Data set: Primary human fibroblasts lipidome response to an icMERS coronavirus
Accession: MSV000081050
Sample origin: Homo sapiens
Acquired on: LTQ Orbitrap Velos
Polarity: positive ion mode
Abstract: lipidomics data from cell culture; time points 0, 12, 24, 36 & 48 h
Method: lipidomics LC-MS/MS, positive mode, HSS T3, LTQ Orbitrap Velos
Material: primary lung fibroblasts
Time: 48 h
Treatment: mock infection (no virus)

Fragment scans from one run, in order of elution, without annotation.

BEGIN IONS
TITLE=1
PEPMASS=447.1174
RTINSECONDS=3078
149.0232 211
149.0447 345
151.0415 123
341.0185 174
342.0173 154
343.0155 901
359.0292 150
360.0290 159
361.0258 999
431.0869 133
END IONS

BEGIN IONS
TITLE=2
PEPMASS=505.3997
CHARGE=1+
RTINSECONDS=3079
262.2203 70
266.2998 107
291.2288 78
431.4009 90
447.4471 116
463.7199 79
475.4757 115
487.4449 999
488.4590 370
497.2793 161
END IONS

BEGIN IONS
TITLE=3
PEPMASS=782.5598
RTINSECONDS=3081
184.0247 999
185.0252 184
186.0590 72
723.6225 103
END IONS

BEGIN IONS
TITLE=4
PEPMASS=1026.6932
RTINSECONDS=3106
522.6837 249
540.5869 999
702.6502 223
863.8156 68
864.7538 330
1008.8801 70
END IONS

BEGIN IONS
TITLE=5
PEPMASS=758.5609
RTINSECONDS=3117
184.0122 999
184.9958 252
186.0441 93
604.7405 106
END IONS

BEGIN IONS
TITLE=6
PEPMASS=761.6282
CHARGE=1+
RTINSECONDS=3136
184.0411 999
185.0968 174
576.6649 117
620.6287 59
703.7227 42
743.7604 44
END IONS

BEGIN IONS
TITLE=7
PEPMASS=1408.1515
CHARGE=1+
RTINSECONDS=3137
703.7467 913
704.7010 999
705.6742 201
718.7273 47
886.2365 60
886.8470 492
887.7556 799
888.7371 194
END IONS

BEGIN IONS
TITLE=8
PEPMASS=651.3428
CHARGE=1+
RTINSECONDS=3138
277.2546 102
295.2434 799
322.0379 411
632.8903 67
634.2738 999
END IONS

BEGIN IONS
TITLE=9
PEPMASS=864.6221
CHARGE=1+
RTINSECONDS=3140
184.0260 69
255.2342 42
427.3759 58
679.6679 999
779.6344 82
805.7978 108
806.6849 654
846.9552 144
END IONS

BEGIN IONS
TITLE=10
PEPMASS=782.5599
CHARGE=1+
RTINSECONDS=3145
184.0239 999
185.0313 198
723.6565 140
END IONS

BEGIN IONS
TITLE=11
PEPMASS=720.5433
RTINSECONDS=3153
184.0312 999
185.0116 244
186.0256 81
596.6036 105
END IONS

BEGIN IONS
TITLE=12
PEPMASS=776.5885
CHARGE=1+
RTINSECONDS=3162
183.9883 137
591.6214 999
635.5711 207
717.5730 41
718.6423 151
END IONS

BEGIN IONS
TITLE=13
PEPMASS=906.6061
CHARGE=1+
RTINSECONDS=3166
355.1662 216
388.1184 178
429.1704 233
775.6951 188
800.3734 183
846.6242 280
847.7095 345
848.7289 999
888.6795 622
893.9412 634
END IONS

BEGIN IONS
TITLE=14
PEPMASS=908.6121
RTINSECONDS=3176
286.9928 528
429.2031 318
605.8306 355
629.9432 542
777.7656 261
791.9610 254
849.5902 659
850.7775 999
890.8566 759
891.8124 526
END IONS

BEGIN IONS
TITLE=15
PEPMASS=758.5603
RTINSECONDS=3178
184.0252 999
185.0249 235
186.0745 69
682.8024 229
700.6447 252
END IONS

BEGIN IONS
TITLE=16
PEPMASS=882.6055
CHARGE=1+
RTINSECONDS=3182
184.0496 999
627.7812 323
643.6605 327
767.9436 287
795.7853 402
819.9169 302
822.6726 949
823.5935 367
847.7188 317
864.7079 817
END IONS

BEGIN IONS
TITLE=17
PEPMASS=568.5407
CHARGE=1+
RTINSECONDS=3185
367.2754 109
428.2927 130
487.5964 117
492.5415 122
505.5000 120
510.5850 780
512.4633 286
523.5403 279
550.4583 999
551.5953 605
END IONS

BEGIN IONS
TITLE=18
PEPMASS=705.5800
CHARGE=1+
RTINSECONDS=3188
184.0074 999
185.0047 255
185.9978 90
686.6906 51
687.6949 111
END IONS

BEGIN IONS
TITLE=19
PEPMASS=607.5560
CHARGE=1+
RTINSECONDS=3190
247.2493 161
248.2602 212
265.2584 732
266.2751 999
267.2839 677
268.3166 329
322.3043 302
532.6997 183
551.4208 267
589.5774 210
END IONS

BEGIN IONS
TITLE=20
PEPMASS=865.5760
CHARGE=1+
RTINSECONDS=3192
184.0800 219
464.4849 131
544.4323 149
680.6739 193
681.7511 999
786.0841 194
807.6793 329
808.7501 323
848.8379 378
849.6512 181
END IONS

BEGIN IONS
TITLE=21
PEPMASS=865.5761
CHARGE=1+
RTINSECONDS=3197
605.6369 57
652.7963 52
679.8841 145
680.6974 999
682.5411 63
806.8373 97
807.7360 244
809.7877 47
846.9114 50
847.8484 66
END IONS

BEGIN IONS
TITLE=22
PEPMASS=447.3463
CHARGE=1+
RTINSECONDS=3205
85.0835 208
99.0785 168
141.1080 779
149.0009 61
289.1550 999
307.2352 328
431.1284 46
END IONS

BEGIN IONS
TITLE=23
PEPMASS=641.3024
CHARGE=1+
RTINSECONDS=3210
267.2754 611
340.0673 267
622.7062 50
624.2944 999
END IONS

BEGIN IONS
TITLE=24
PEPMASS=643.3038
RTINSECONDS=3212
267.2336 324
268.2379 139
269.2408 125
339.9535 68
341.2079 124
342.0941 129
359.3281 94
624.3915 43
626.2001 999
END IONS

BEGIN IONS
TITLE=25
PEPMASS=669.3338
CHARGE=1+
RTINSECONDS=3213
523.5590 112
544.7087 85
545.5847 999
651.6708 66
END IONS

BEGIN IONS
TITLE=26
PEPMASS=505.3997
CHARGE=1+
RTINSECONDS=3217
225.2187 54
248.2461 78
435.4123 56
445.4739 61
447.6687 65
449.4567 185
469.7231 57
487.5382 999
488.4759 181
496.8507 157
END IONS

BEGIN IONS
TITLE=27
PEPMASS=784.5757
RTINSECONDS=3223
184.0447 999
185.0008 210
186.0166 49
262.0643 66
643.6230 131
END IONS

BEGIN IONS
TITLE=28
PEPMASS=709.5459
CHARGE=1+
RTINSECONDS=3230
184.0734 999
185.0769 363
186.0777 284
187.0814 42
END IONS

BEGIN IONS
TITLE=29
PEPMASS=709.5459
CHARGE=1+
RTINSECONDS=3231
184.0455 999
185.0463 400
186.0241 300
187.1006 52
END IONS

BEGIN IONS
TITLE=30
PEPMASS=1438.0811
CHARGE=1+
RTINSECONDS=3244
705.7991 258
706.6534 660
720.6203 93
732.6182 999
733.5822 132
746.6383 142
915.6682 340
916.6918 143
END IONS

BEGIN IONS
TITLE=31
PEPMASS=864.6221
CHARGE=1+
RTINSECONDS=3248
679.6608 609
732.7132 202
733.6803 999
806.7832 104
END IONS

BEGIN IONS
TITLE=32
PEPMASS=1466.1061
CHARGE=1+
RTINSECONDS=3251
732.7007 665
733.6831 999
734.6512 503
746.6972 84
747.6837 130
748.6669 73
916.7877 53
1407.1475 43
END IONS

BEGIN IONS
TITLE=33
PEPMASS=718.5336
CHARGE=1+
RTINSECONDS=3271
184.0177 999
184.9894 77
575.5939 89
576.6173 253
577.6104 792
699.6810 48
700.7039 70
END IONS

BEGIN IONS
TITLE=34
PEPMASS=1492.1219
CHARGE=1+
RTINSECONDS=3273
732.6857 652
733.6490 974
734.6286 426
746.6448 98
747.6497 147
758.6401 631
759.6317 999
760.6324 549
772.6325 93
773.6619 148
END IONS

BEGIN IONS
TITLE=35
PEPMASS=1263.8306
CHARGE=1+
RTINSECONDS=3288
631.9237 121
782.6939 102
794.8900 153
955.0154 245
956.7148 670
971.0775 232
972.0349 377
973.0152 999
1101.9410 141
1245.2966 110
END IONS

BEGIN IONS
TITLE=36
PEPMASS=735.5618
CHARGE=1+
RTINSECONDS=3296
184.0734 999
185.0770 336
186.0778 275
END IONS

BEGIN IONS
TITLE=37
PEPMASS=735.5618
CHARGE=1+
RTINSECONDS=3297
184.0190 999
185.0151 355
186.0087 253
END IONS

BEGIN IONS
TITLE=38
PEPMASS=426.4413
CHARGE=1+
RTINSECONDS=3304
314.3527 71
340.3560 79
352.3035 120
365.4464 106
370.4080 130
391.4284 83
404.8132 73
409.4353 999
417.3694 94
418.6741 67
END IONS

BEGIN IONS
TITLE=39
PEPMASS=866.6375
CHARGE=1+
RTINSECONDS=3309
183.9510 57
681.6636 999
683.5093 131
807.4415 120
808.6575 717
END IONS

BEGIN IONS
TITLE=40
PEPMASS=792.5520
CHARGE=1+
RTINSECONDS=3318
184.0522 51
605.7351 52
606.7402 103
607.7007 372
651.6491 999
END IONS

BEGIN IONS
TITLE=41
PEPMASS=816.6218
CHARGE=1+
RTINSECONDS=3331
184.0243 95
631.6661 999
675.6288 416
758.7160 104
END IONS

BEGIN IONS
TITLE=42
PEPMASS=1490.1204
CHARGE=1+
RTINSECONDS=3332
732.6731 894
746.6909 127
758.7006 999
772.7276 131
915.7216 56
941.7874 51
1431.2921 58
END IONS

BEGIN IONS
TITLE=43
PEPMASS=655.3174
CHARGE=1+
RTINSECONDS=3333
263.3121 46
281.2891 628
340.1176 212
638.1965 999
END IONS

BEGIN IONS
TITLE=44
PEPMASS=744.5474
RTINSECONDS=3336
184.0473 310
601.6655 110
602.7032 138
603.6508 999
END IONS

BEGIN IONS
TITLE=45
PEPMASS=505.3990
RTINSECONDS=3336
117.9835 692
142.9777 687
243.7848 681
419.1738 753
439.4295 999
453.3905 730
487.3987 685
487.4496 720
490.6642 712
494.7716 766
END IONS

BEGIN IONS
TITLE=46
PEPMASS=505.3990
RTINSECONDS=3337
417.2004 49
431.5045 63
441.4336 65
446.2956 51
447.6541 75
477.4387 72
486.4896 75
487.5133 999
488.5634 144
496.9666 161
END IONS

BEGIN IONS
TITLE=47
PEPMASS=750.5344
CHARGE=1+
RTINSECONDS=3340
364.3190 780
365.3092 999
366.3033 436
385.3247 209
386.3362 370
387.3117 263
731.7043 84
732.6693 314
END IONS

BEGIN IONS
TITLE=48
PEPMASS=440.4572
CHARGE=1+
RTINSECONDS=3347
191.1736 60
266.9490 53
287.3201 73
311.3872 59
354.2584 88
381.2348 135
383.3847 143
384.3326 999
385.3640 113
423.4784 647
END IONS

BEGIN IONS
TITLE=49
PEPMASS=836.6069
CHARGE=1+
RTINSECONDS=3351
183.9697 999
184.9359 237
185.9543 72
261.9820 111
651.5958 184
754.6541 65
END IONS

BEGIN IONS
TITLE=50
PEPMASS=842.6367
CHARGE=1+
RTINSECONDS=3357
184.1277 50
655.7032 40
656.7698 63
657.7441 999
701.7091 261
783.7012 83
784.8011 118
END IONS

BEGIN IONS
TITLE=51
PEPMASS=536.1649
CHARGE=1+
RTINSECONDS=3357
149.0449 560
221.0845 155
223.0638 114
281.0513 999
299.0619 904
326.9661 109
341.0179 148
344.9767 220
359.0287 147
415.0370 595
END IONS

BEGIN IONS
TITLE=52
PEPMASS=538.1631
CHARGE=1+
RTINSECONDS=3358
149.0449 949
151.0415 260
281.0512 851
282.0517 404
283.0486 999
299.0618 770
300.0623 338
301.0591 921
346.9738 282
417.0350 991
END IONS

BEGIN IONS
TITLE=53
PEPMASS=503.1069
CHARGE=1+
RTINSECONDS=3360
149.0450 999
167.0555 177
221.0846 252
281.0513 798
299.0620 726
326.9661 227
341.0179 201
344.9768 447
359.0288 196
415.0371 530
END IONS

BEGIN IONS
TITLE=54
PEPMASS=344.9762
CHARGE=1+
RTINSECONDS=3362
154.1126 484
184.9241 373
231.1093 309
246.1942 330
272.1226 195
283.7544 593
304.2376 436
310.2070 674
329.0654 999
END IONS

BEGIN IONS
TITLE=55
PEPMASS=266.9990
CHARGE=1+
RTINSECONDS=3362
102.1407 50
132.0051 54
158.0396 54
222.0759 63
223.9776 234
224.9789 999
233.9711 56
248.9812 107
END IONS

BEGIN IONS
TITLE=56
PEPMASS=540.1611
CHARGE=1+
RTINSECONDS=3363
149.0448 807
151.0414 631
281.0511 300
283.0482 999
284.0490 357
285.0457 403
301.0588 952
303.0562 402
346.9738 293
419.0327 288
END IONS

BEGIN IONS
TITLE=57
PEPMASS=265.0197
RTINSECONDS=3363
132.0827 269
134.1363 117
207.2442 115
219.1948 233
223.2191 256
236.1698 109
247.2759 999
250.0107 133
255.0871 478
256.1717 111
END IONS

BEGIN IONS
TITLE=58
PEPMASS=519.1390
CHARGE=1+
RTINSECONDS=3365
147.0656 120
149.0449 755
221.0847 141
281.0513 999
299.0620 901
326.9661 156
341.0177 124
344.9767 349
359.0291 153
415.0370 285
END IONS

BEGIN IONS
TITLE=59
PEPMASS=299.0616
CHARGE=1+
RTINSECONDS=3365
199.1022 697
223.2469 151
226.2745 134
235.1578 301
243.1755 155
253.2055 203
257.1003 196
263.1822 312
281.2597 748
283.1031 999
END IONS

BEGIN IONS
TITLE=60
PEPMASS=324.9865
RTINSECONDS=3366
309.9626 9
324.9865 999
END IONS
